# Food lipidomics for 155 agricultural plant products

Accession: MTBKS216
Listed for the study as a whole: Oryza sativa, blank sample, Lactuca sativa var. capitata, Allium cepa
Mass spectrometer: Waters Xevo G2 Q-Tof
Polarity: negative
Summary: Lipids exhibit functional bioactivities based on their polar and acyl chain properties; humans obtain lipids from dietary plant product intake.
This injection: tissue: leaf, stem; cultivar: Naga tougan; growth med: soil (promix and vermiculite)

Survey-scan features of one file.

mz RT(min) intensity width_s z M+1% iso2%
1375.9868 7.45 4.4e2 2 - - -
1423.9547 7.45 6.3e2 2 - - -
938.5363 7.46 3.2e2 3 - - -
134.0345 7.46 3.1e2 3 - - -
124.0520 7.46 2.8e2 3 - - -
1373.9578 7.46 2.0e2 3 - - -
1451.9750 7.46 2.0e2 3 - - -
109.0427 7.46 7.4e2 2 - - -
910.7386 7.46 6.9e2 6 - - -
951.5289 7.46 2.4e2 3 - - -
219.8454 7.47 6.2e2 2 - - -
756.4493 7.47 3.5e2 2 - - -
142.8808 7.47 3.0e2 4 - - -
300.2106 7.47 2.8e2 2 - - -
1421.9513 7.47 2.3e2 2 - - -
322.7163 7.47 3.6e2 5 - - -
672.4744 7.47 3.6e2 1 - - -
199.8083 7.49 5.7e2 2 - - -
201.8046 7.49 2.0e2 2 - - -
696.4679 7.49 3.2e2 3 - - -
951.5072 7.49 2.0e2 2 - - -
148.0480 7.50 2.9e2 3 - - -
1400.9673 7.50 2.2e2 4 - - -
144.8834 7.50 3.4e2 2 - - -
187.9463 7.50 2.3e2 2 - - -
938.5439 7.51 6.5e2 2 1 28 -
672.4653 7.51 2.9e2 2 - - -
754.4246 7.51 2.7e2 2 - - -
106.0405 7.51 2.5e2 2 - - -
933.7294 7.51 2.0e2 4 - - -
199.8058 7.51 5.1e2 1 - - -
870.6303 7.51 3.2e2 1 - - -
1449.9824 7.51 3.0e2 3 - - -
507.5146 7.51 2.6e2 2 - - -
952.5253 7.52 3.7e2 2 1 42 -
101.9341 7.52 3.4e2 2 - - -
159.9782 7.52 2.6e2 2 - - -
960.7258 7.52 2.2e2 3 - - -
299.2030 7.52 6.6e2 6 - - -
951.5264 7.52 3.1e2 3 - - -
124.0514 7.52 3.1e2 1 - - -
1399.9592 7.52 2.8e2 2 - - -
137.0283 7.52 2.1e2 3 - - -
134.0320 7.53 4.6e2 2 - - -
142.8837 7.53 3.5e2 2 - - -
939.5267 7.53 3.2e2 2 - - -
734.4496 7.54 2.1e2 1 - - -
697.4764 7.54 4.2e2 5 - - -
842.5946 7.54 3.5e2 5 - - -
144.8848 7.54 3.0e2 2 - - -
255.8257 7.54 2.3e2 4 - - -
694.4562 7.55 5.0e2 3 - - -
257.8192 7.55 3.9e2 2 - - -
134.8971 7.55 3.1e2 2 - - -
723.6448 7.55 2.3e2 2 - - -
159.9796 7.55 2.0e2 1 - - -
1373.9557 7.55 3.9e2 4 - - -
1423.9651 7.55 3.0e2 2 - - -
1399.9416 7.55 2.4e2 1 - - -
142.8799 7.55 5.0e2 2 - - -
713.6190 7.55 3.4e2 2 1 36 -
1443.9141 7.55 2.6e2 4 - - -
990.8055 7.55 2.5e2 2 - - -
672.4672 7.56 4.5e2 2 - - -
692.4393 7.56 3.0e2 3 - - -
136.0443 7.56 2.3e2 2 - - -
134.0352 7.56 2.6e2 3 - - -
940.5437 7.57 2.4e2 4 - - -
201.8012 7.57 2.4e2 2 - - -
162.8926 7.57 3.9e2 1 - - -
320.7141 7.57 2.9e2 6 - - -
199.8041 7.58 7.0e2 2 - - -
868.6099 7.58 3.4e2 3 - - -
101.9329 7.58 3.3e2 3 - - -
160.8417 7.58 2.0e2 2 - - -
1397.9547 7.58 2.0e2 3 - - -
1423.9699 7.59 4.6e2 3 - - -
1425.9928 7.59 2.0e2 5 - - -
146.9661 7.59 3.6e2 2 - - -
692.4470 7.59 3.4e2 2 - - -
1427.9798 7.59 2.8e2 3 - - -
869.6063 7.59 2.0e2 3 - - -
219.8469 7.60 3.6e2 3 - - -
1452.0153 7.60 2.2e2 2 - - -
106.0406 7.60 2.0e2 4 - - -
672.4732 7.60 4.6e2 2 - - -
698.4824 7.60 2.4e2 2 - - -
1445.9440 7.60 2.3e2 4 - - -
124.0522 7.60 2.3e2 2 - - -
723.4811 7.60 2.3e2 1 - - -
699.5020 7.61 3.0e2 3 - - -
840.5961 7.61 3.6e2 3 - - -
1399.9793 7.61 3.4e2 3 - - -
159.9741 7.61 2.6e2 3 - - -
800.5577 7.61 2.3e2 2 - - -
142.8838 7.62 2.9e2 4 - - -
819.5322 7.62 2.4e2 2 - - -
187.9417 7.62 2.2e2 3 - - -
123.0564 7.62 2.0e2 4 - - -
938.5447 7.62 6.1e2 6 - - -
